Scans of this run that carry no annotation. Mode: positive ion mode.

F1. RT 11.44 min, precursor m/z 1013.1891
130.0890 (8), 145.0489 (9), 228.2018 (8), 309.2771 (40), 364.2431 (8), 449.8375 (8), 452.8311 (11), 514.3982 (10), 558.4131 (19), 558.4823 (8), 593.8897 (8), 608.4925 (10), 625.9385 (11), 931.6514 (10), 1009.6276 (9), 1009.7239 (49), 1009.8391 (9), 1010.1349 (9), 1010.2223 (100), 1010.7107 (77), 1011.2114 (27), 1013.1793 (68)

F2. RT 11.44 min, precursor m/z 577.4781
119.0860 (6), 123.0851 (6), 133.0986 (6), 165.0898 (4), 183.1059 (6), 195.1043 (6), 227.1988 (100), 228.2005 (16), 229.2060 (7), 231.1377 (5), 290.1705 (5), 291.1962 (6), 299.2805 (5), 319.2303 (9), 321.2324 (8), 337.1098 (9), 338.1003 (13), 365.1369 (17), 377.3145 (4), 575.4079 (9), 575.4799 (12), 577.4743 (49)

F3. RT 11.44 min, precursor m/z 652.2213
337.1039 (100), 338.1079 (20)

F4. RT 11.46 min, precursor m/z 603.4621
189.1078 (4), 227.2038 (8), 319.1872 (100), 320.1929 (7), 321.2402 (4), 343.2187 (6), 344.2209 (4), 345.2329 (5), 347.2159 (13), 365.1348 (24), 366.1259 (5), 600.4665 (7), 601.4681 (13)

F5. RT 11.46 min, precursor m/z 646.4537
117.0905 (51), 175.1332 (27), 186.1229 (30), 215.1444 (27), 227.1985 (30), 233.1768 (47), 255.2230 (31), 273.1910 (25), 283.2590 (26), 289.1974 (30), 337.1031 (100), 387.2315 (40), 389.2399 (32), 429.2720 (28), 438.2818 (35), 445.2785 (37), 447.2944 (31), 505.3289 (36), 563.3757 (39), 620.4016 (36), 643.4817 (71), 644.5060 (89)

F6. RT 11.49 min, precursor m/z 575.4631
227.2001 (100), 228.2047 (6), 261.1095 (11), 289.1761 (8), 291.1881 (5), 319.2231 (16), 337.1048 (16), 365.1282 (7), 573.4055 (5), 573.4503 (8), 575.4658 (31)

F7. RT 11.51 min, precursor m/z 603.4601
243.1352 (6), 261.1082 (5), 317.1698 (9), 319.1863 (100), 319.2217 (12), 320.1895 (17), 321.1885 (6), 344.2262 (5), 347.2179 (5), 365.1351 (22), 366.1422 (4), 601.4756 (41), 603.4572 (22)

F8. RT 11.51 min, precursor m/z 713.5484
161.1202 (6), 227.1983 (10), 228.2043 (5), 274.1163 (6), 282.2744 (6), 323.2567 (9), 401.2652 (10), 403.2417 (20), 427.2383 (12), 429.2588 (28), 430.2817 (6), 431.2510 (7), 444.3634 (5), 457.3631 (8), 644.4617 (9), 646.4070 (6), 674.6357 (6), 709.5803 (9), 710.5945 (19), 711.5068 (13), 711.6070 (8), 713.5501 (100)

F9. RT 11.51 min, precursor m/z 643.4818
99.0826 (29), 117.0904 (68), 133.0852 (23), 173.1188 (22), 175.1308 (43), 233.1711 (30), 273.1867 (22), 331.2104 (20), 359.2168 (42), 387.2368 (22), 389.2469 (33), 438.2863 (20), 447.2900 (51), 483.3416 (20), 505.3325 (30), 563.3793 (22), 619.4213 (24), 621.4174 (29), 622.4177 (25), 640.5400 (30), 641.4660 (36), 643.4863 (100)

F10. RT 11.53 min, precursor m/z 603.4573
227.2020 (7), 255.2364 (5), 317.1659 (11), 319.1863 (100), 320.1902 (23), 347.2252 (5), 365.1364 (17), 366.1344 (5), 601.4785 (20), 603.4553 (29)

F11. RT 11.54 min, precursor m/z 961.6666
99.0802 (22), 117.0925 (43), 157.1233 (33), 175.1306 (19), 233.1749 (34), 244.1616 (25), 302.2048 (46), 389.2474 (18), 418.2865 (20), 505.3308 (21), 563.3785 (20), 621.4151 (20), 679.4515 (28), 737.5029 (19), 795.5423 (24), 957.1835 (17), 958.1941 (36), 958.6893 (92), 959.1960 (40), 959.6915 (54), 960.1576 (61), 961.6718 (100)

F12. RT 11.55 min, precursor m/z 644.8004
115.0770 (34), 117.0902 (100), 157.1214 (37), 175.1320 (91), 186.1234 (21), 233.1755 (84), 244.1633 (23), 291.2164 (29), 351.7272 (26), 359.2184 (53), 389.2481 (53), 438.2878 (23), 445.2672 (25), 446.2831 (20), 447.2895 (98), 503.3204 (32), 505.3339 (46), 506.3326 (27), 545.3687 (23), 563.3728 (62), 621.4174 (35), 642.4774 (37)

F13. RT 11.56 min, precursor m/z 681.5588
283.2643 (5), 284.2664 (5), 285.2689 (4), 337.1025 (43), 338.1113 (9), 365.1347 (100), 366.1357 (20), 401.2248 (17), 679.5461 (14), 681.5645 (80)

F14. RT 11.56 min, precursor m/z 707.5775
133.0850 (3), 227.2004 (16), 228.2018 (3), 309.2795 (4), 310.2821 (10), 311.2939 (11), 337.1034 (4), 365.1343 (64), 366.1354 (13), 367.1436 (4), 704.5149 (5), 705.4819 (3), 705.5405 (4), 707.5799 (100)

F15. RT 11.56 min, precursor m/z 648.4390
115.0778 (5), 117.0907 (8), 175.1320 (7), 233.1715 (5), 313.1985 (4), 337.1027 (100), 338.1082 (12), 371.2274 (5), 389.2487 (11), 390.2534 (4), 409.2605 (6), 447.2891 (19), 467.3095 (7), 503.3152 (4), 505.3325 (12), 506.3388 (6), 563.3731 (7), 621.4241 (7), 645.4863 (7), 646.4716 (4), 646.5162 (4), 648.4368 (29)

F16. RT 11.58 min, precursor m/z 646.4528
115.0728 (19), 117.0908 (47), 157.1213 (26), 175.1315 (60), 215.1428 (28), 233.1743 (67), 244.1674 (27), 291.2160 (39), 331.2086 (22), 337.1029 (31), 389.2500 (56), 438.2903 (23), 445.2736 (19), 447.2911 (100), 503.3159 (19), 505.3358 (67), 563.3757 (68), 564.3790 (22), 621.4188 (68), 622.4147 (25), 643.4846 (34), 644.4911 (25)

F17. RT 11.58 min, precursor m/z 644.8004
115.0761 (30), 117.0920 (81), 157.1215 (46), 175.1321 (92), 186.1212 (58), 233.1722 (60), 244.1642 (24), 273.1860 (23), 291.2155 (48), 302.2066 (28), 331.2076 (21), 389.2501 (63), 447.2927 (57), 496.3273 (26), 505.3327 (100), 506.3469 (22), 561.3599 (21), 563.3770 (42), 564.3777 (23), 619.4026 (28), 621.4235 (67), 622.4181 (25)

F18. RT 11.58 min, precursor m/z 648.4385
117.0921 (5), 157.1235 (7), 175.1318 (10), 186.1238 (6), 233.1747 (9), 273.1898 (6), 337.1031 (100), 338.1053 (13), 380.2402 (5), 387.2372 (4), 389.2485 (10), 409.2659 (8), 438.2936 (6), 438.7854 (5), 447.2929 (14), 467.3061 (6), 505.3283 (11), 506.3343 (5), 563.3774 (15), 621.4165 (12), 645.4710 (7), 648.4386 (29)

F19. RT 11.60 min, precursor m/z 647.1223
115.0766 (17), 117.0918 (50), 157.1211 (22), 175.1326 (61), 186.1243 (34), 215.1440 (25), 233.1750 (34), 244.1654 (29), 273.1859 (18), 291.2165 (18), 337.1028 (100), 371.2393 (23), 389.2509 (43), 409.2632 (22), 447.2921 (55), 448.2966 (21), 467.3064 (24), 505.3364 (47), 563.3741 (56), 621.4180 (51), 622.4250 (17), 645.4676 (36)

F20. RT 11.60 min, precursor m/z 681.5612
283.2633 (6), 284.2654 (5), 337.1037 (34), 338.1035 (11), 365.1339 (100), 366.1357 (19), 399.2229 (4), 679.5435 (12), 681.5627 (87)

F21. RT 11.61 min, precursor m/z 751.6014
108.0863 (7), 158.9628 (9), 181.1172 (9), 227.1989 (12), 229.1423 (7), 269.2530 (8), 305.2506 (8), 309.2900 (6), 310.2778 (13), 311.2856 (8), 320.8709 (7), 326.2082 (7), 395.3624 (10), 451.3890 (8), 469.2876 (12), 511.3553 (7), 649.4462 (7), 689.5498 (7), 747.5936 (13), 748.5571 (16), 749.5574 (22), 751.6002 (100)

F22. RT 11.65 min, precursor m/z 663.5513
209.1187 (2), 227.2000 (25), 228.2039 (2), 249.1118 (1), 309.2798 (2), 310.2801 (4), 311.2914 (9), 312.2914 (1), 325.2045 (3), 334.2035 (1), 343.2255 (1), 345.2317 (1), 353.2403 (1), 365.1376 (3), 376.2558 (1), 377.2652 (1), 380.7297 (1), 612.9016 (1), 660.4937 (1), 661.4547 (3), 661.4972 (4), 663.5485 (100)

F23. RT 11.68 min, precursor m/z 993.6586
141.0964 (7), 173.1148 (7), 226.9487 (7), 256.1292 (7), 261.2788 (8), 309.2783 (49), 320.2367 (9), 320.7234 (7), 516.4106 (7), 557.4133 (7), 795.4922 (7), 960.1479 (12), 960.6461 (18), 961.1875 (20), 961.6853 (19), 989.2062 (8), 989.7401 (8), 990.1816 (32), 990.6790 (100), 991.1738 (72), 991.6718 (50), 993.6582 (92)

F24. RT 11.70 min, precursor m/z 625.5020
133.0993 (3), 153.0916 (4), 165.0932 (4), 183.1021 (10), 195.0986 (7), 205.1294 (2), 209.1195 (3), 227.2007 (3), 228.2059 (4), 229.2028 (5), 259.1653 (3), 277.1798 (6), 283.1701 (3), 295.1906 (4), 317.1718 (24), 325.1941 (3), 343.2220 (6), 345.2005 (3), 411.3531 (2), 623.4722 (6), 623.5198 (4), 625.4975 (100)

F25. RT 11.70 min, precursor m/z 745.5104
117.0894 (38), 157.1220 (28), 175.1347 (59), 186.1241 (33), 215.1472 (30), 233.1745 (49), 309.2769 (53), 380.2505 (28), 389.2526 (27), 390.2479 (24), 409.2648 (27), 447.2924 (63), 467.3026 (40), 505.3310 (35), 525.3461 (37), 563.3707 (35), 621.4194 (39), 677.5875 (28), 679.4540 (56), 737.4991 (45), 743.5380 (42), 745.5157 (100)

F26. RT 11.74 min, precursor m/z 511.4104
77.0391 (9), 101.0565 (7), 119.0880 (9), 131.0819 (8), 147.1183 (17), 177.1255 (9), 187.0351 (6), 205.0798 (7), 217.9374 (6), 227.1096 (7), 227.1414 (100), 307.2603 (5), 440.2318 (6), 511.4114 (87)

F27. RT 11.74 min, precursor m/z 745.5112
117.0919 (38), 157.1222 (29), 175.1331 (64), 186.1201 (46), 215.1409 (26), 233.1719 (57), 273.1813 (38), 309.2773 (36), 337.1061 (68), 389.2482 (42), 409.2646 (33), 438.2857 (46), 447.2950 (59), 467.3008 (44), 505.3369 (49), 525.3526 (28), 563.3708 (29), 621.4132 (36), 679.4595 (40), 737.4902 (40), 743.5346 (43), 745.5090 (100)

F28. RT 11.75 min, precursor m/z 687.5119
401.2281 (100), 402.2321 (27), 403.2416 (18), 685.4994 (66), 687.5101 (21)

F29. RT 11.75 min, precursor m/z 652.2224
337.1031 (100), 338.1059 (23), 339.1112 (5), 648.4418 (14), 648.7721 (15), 649.1051 (16), 649.4387 (6)

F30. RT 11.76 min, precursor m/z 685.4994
399.2373 (5), 401.2282 (100), 402.2304 (28), 403.2401 (25), 681.5629 (9), 682.5657 (35), 683.4879 (12), 683.5585 (15), 685.4997 (55)

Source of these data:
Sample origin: Homo sapiens
Acquired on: maXis
Study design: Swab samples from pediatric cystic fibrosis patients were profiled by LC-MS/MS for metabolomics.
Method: maXis LC-MS/MS
Clinical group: pediatric cystic fibrosis
Dataset: Pediatric CF samples
